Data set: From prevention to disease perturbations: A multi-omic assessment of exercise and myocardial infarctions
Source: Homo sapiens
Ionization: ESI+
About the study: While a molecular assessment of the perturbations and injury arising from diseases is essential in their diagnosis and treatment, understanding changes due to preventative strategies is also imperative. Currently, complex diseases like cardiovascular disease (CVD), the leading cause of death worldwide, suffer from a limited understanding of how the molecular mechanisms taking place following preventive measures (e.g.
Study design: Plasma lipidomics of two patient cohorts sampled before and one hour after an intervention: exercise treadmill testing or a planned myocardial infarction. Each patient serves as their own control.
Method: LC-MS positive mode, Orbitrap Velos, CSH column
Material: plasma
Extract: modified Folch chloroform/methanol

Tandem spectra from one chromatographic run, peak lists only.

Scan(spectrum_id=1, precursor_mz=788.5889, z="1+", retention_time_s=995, peaks={771.5415: 108, 770.5522: 152, 758.5062: 53, 757.7094: 40, 756.4976: 45, 754.4190: 40, 753.5812: 227, 752.5305: 345, 746.3130: 57, 743.5817: 30, 742.9663: 31, 730.5194: 999, 729.3909: 231, 728.4089: 51, 727.4932: 26, 720.3326: 34, 718.2861: 31, 702.4427: 26, 690.4025: 26, 677.5150: 56, 673.9102: 91, 647.5068: 164, 636.1599: 62, 617.4297: 55, 608.1431: 36, 605.3735: 128, 577.5391: 116, 570.2684: 30, 547.5682: 30, 524.2155: 74, 502.3098: 293, 451.4482: 43, 450.3361: 73, 443.3658: 29, 262.2909: 50, 184.0015: 349})

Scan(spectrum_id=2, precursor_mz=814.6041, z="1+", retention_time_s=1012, peaks={755.4637: 62, 631.4694: 519, 609.4926: 102, 379.4359: 29, 325.8584: 37, 212.1587: 34, 184.0732: 999, 146.9816: 194, 124.0852: 32})

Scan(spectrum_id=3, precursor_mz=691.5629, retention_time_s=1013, peaks={186.0774: 113, 185.0766: 264, 184.0732: 999})

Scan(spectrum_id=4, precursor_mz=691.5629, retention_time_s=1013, peaks={673.5284: 51, 672.5494: 112, 185.9944: 38, 184.9655: 212, 184.0675: 999})

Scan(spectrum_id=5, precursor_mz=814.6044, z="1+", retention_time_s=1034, peaks={814.6085: 648, 797.6752: 25, 796.6750: 263, 782.5538: 277, 779.6885: 33, 778.5616: 126, 776.4884: 56, 772.6573: 39, 771.5530: 92, 756.6044: 516, 755.5682: 513, 754.8256: 79, 734.6250: 32, 703.3607: 23, 695.5652: 23, 674.9649: 55, 673.7876: 78, 672.5905: 31, 665.5452: 39, 663.0206: 21, 631.5367: 137, 629.5667: 999, 628.5568: 125, 627.5383: 188, 603.5192: 27, 552.2277: 24, 526.4455: 33, 524.3112: 32, 503.3909: 22, 502.4495: 80, 397.9716: 20, 184.0768: 546})

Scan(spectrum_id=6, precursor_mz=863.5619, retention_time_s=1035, peaks={845.3599: 28, 805.5489: 146, 804.5643: 75, 803.5132: 232, 802.5966: 27, 778.4933: 999, 603.4567: 178, 583.3128: 33, 525.1936: 24, 524.2900: 34})

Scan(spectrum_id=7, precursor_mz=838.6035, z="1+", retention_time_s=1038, peaks={820.5378: 77, 806.5246: 29, 804.6186: 60, 803.7085: 25, 802.4841: 24, 791.7081: 25, 786.5074: 26, 780.5118: 515, 779.4792: 239, 778.4948: 663, 775.4617: 75, 761.5680: 24, 740.3427: 27, 723.5202: 66, 697.9839: 21, 655.3406: 108, 653.5258: 999, 600.6061: 21, 599.3941: 25, 582.3210: 52, 573.5557: 43, 558.2568: 60, 502.3410: 54, 500.2189: 100, 478.3649: 55})

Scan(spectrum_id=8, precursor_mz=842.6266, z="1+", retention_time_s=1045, peaks={824.4517: 27, 810.9553: 21, 806.7040: 62, 805.6089: 171, 804.5158: 704, 802.0419: 23, 784.5178: 999, 783.5975: 349, 782.6148: 90, 771.4709: 46, 770.7770: 30, 757.5955: 498, 756.6102: 48, 744.4341: 44, 731.5029: 32, 716.4504: 26, 679.9890: 32, 659.3596: 243, 657.6564: 49, 603.5109: 66, 600.3441: 50, 547.4131: 25, 503.3499: 28, 502.3004: 120, 501.6670: 21, 184.1352: 62})

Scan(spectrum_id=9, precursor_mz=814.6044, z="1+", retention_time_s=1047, peaks={796.5620: 56, 631.5304: 20, 631.4724: 22, 503.3315: 58, 502.3280: 112, 319.1908: 22, 184.0733: 999, 124.9998: 55})

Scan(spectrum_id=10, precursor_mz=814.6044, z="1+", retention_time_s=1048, peaks={796.6614: 379, 784.6556: 36, 782.6099: 121, 779.6642: 149, 778.8062: 39, 771.5701: 93, 758.6291: 59, 757.4771: 31, 756.5526: 330, 755.5416: 526, 754.6702: 61, 693.5013: 39, 686.1127: 50, 674.4652: 237, 673.5936: 999, 672.6907: 193, 671.6913: 39, 662.2320: 111, 637.5807: 30, 631.4452: 158, 629.4973: 476, 628.6755: 71, 627.5495: 38, 600.6058: 33, 599.5121: 48, 534.3402: 42, 526.4036: 45, 524.1957: 47, 514.5371: 49, 505.4655: 90, 504.4777: 88, 503.3991: 91, 502.3137: 272, 500.2816: 57, 476.3157: 31, 184.0690: 422})

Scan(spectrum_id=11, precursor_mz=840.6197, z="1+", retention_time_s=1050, peaks={823.7006: 24, 811.6153: 23, 808.6333: 123, 805.6439: 47, 804.5936: 148, 782.6979: 999, 781.5894: 192, 780.6696: 64, 778.6074: 31, 657.5377: 113, 655.7372: 21, 627.5270: 23, 502.3660: 72, 184.0933: 31})

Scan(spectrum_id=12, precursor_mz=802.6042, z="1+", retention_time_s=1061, peaks={781.4940: 22, 756.9808: 25, 743.4418: 42, 726.5521: 23, 683.4429: 47, 657.3181: 22, 619.5410: 64, 619.4666: 232, 505.0304: 24, 502.3264: 35, 445.2189: 48, 444.2216: 34, 378.8011: 25, 290.7430: 23, 216.0333: 24, 214.9781: 22, 186.0773: 27, 185.0761: 100, 184.0731: 999, 146.9817: 158, 115.9269: 22, 100.9928: 22})

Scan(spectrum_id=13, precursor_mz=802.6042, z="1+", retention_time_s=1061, peaks={785.7944: 29, 784.5209: 42, 772.2266: 40, 767.3983: 22, 766.2387: 29, 759.4642: 73, 744.5385: 520, 743.4588: 999, 742.7495: 87, 732.5287: 20, 691.5466: 26, 683.4665: 39, 619.5055: 169, 603.6911: 40, 503.2900: 22, 502.3998: 63, 464.2740: 31, 444.3188: 24, 183.9775: 158})

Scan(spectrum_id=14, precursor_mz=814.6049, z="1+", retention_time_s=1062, peaks={797.6105: 113, 796.6384: 167, 795.9542: 34, 785.0426: 22, 782.6198: 51, 779.5226: 85, 771.8740: 40, 766.5811: 109, 756.6187: 999, 755.6451: 324, 754.3843: 51, 686.4459: 67, 673.5352: 398, 631.5113: 53, 629.5990: 139, 552.4062: 48, 550.4038: 76, 528.3734: 38, 500.3670: 79, 184.8058: 23, 184.0020: 606})

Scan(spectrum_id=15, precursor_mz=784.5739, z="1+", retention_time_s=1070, peaks={741.4949: 76, 725.6096: 47, 724.6639: 24, 643.5294: 27, 504.2589: 190, 482.2541: 22, 439.2575: 70, 186.0322: 95, 185.0377: 219, 184.0257: 999})

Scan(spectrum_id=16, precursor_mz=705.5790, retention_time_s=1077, peaks={687.5517: 32, 686.5388: 126, 185.0250: 185, 184.0582: 999})

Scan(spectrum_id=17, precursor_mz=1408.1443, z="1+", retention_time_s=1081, peaks={889.6106: 34, 888.5728: 148, 887.6469: 524, 886.7649: 449, 718.6410: 31, 717.6714: 30, 706.4706: 32, 705.4727: 173, 704.6573: 578, 703.9056: 999, 686.6639: 29, 685.6554: 27})

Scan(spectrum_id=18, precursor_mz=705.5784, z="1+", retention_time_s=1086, peaks={687.6144: 36, 686.6123: 134, 186.0284: 27, 185.0214: 184, 184.1028: 999})

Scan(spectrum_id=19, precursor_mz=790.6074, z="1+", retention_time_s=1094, peaks={732.6071: 388, 731.5797: 39, 649.6147: 67, 628.7549: 60, 612.7709: 37, 610.5606: 167, 526.3660: 23, 524.3202: 53, 262.2383: 75, 184.0406: 999})

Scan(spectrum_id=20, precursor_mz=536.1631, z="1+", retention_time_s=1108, peaks={415.0368: 362, 359.0285: 59, 355.0700: 26, 344.9764: 123, 341.0177: 151, 326.9659: 168, 299.0617: 402, 281.0510: 999, 239.0950: 22, 225.0429: 25, 223.0636: 89, 221.0844: 130, 207.0323: 23, 167.0554: 26, 149.0448: 345, 147.0656: 223})

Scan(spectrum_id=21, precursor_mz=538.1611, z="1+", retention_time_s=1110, peaks={505.1064: 42, 417.0347: 716, 416.0366: 127, 415.0365: 77, 361.0266: 82, 359.0269: 38, 357.0674: 52, 346.9740: 142, 345.9777: 39, 344.9760: 64, 343.0152: 231, 342.0179: 54, 341.0176: 82, 328.9633: 157, 327.9655: 73, 326.9658: 75, 301.0589: 395, 300.0619: 195, 299.0612: 354, 283.0484: 999, 282.0514: 475, 281.0510: 926, 239.0946: 25, 227.0412: 20, 225.0586: 47, 224.0636: 31, 223.0658: 118, 222.0856: 53, 221.0842: 142, 167.0558: 38, 151.0415: 153, 150.0438: 76, 149.0622: 88, 149.0447: 527, 148.0642: 40, 147.0656: 339})

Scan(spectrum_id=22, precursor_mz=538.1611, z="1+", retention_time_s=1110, peaks={521.7603: 25, 521.1434: 999, 520.1442: 112, 505.1145: 445, 504.0636: 44, 301.0706: 21, 299.1444: 21, 283.0410: 119, 282.0478: 47, 281.0594: 91})

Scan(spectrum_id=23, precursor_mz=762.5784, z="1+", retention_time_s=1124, peaks={187.0810: 55, 186.0776: 322, 185.0768: 390, 184.0733: 999, 124.9997: 43})

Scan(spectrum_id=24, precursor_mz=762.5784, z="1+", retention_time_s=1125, peaks={187.0380: 77, 186.0701: 372, 185.0383: 436, 184.0441: 999})

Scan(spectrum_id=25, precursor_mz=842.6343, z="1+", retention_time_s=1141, peaks={783.4947: 139, 659.5003: 999, 642.0748: 25, 637.5188: 186, 586.8517: 20, 513.2484: 33, 432.3810: 20, 299.7179: 23, 227.8115: 25, 184.0732: 915, 183.8124: 22, 146.9816: 300, 124.9995: 40})

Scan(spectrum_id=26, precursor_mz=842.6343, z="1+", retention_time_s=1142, peaks={784.5475: 525, 783.4371: 999, 659.4565: 142, 183.9930: 32})

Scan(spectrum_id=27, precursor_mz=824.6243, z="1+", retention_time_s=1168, peaks={807.5333: 27, 806.6215: 23, 795.0848: 23, 792.5376: 24, 789.5591: 27, 766.5568: 546, 765.5254: 999, 764.7017: 107, 742.4149: 23, 641.5073: 86, 625.5125: 42, 544.3507: 21, 186.0917: 33, 184.0938: 288})

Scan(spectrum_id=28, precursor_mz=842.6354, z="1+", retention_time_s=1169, peaks={842.6387: 34, 824.5455: 34, 810.5599: 50, 784.6163: 999, 783.5548: 540, 782.6060: 161, 701.6168: 45, 659.5981: 27, 550.3398: 83, 528.3947: 20, 458.4412: 52, 184.0856: 351})

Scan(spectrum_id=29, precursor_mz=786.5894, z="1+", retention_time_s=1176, peaks={743.4504: 48, 662.6257: 24, 504.3121: 29, 186.0490: 81, 185.0196: 254, 184.0679: 999})

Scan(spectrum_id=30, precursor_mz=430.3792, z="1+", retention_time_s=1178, peaks={415.4086: 22, 412.3568: 63, 411.3531: 98, 402.3367: 65, 401.3218: 91, 387.3002: 163, 233.1566: 23, 219.1095: 57, 206.1196: 32, 205.0687: 650, 191.0716: 55, 177.1003: 38, 175.1843: 28, 166.0594: 105, 165.0498: 999, 164.0829: 570, 163.1220: 90, 152.1667: 20, 149.0967: 29, 137.1157: 20, 136.1004: 49, 121.0495: 23})
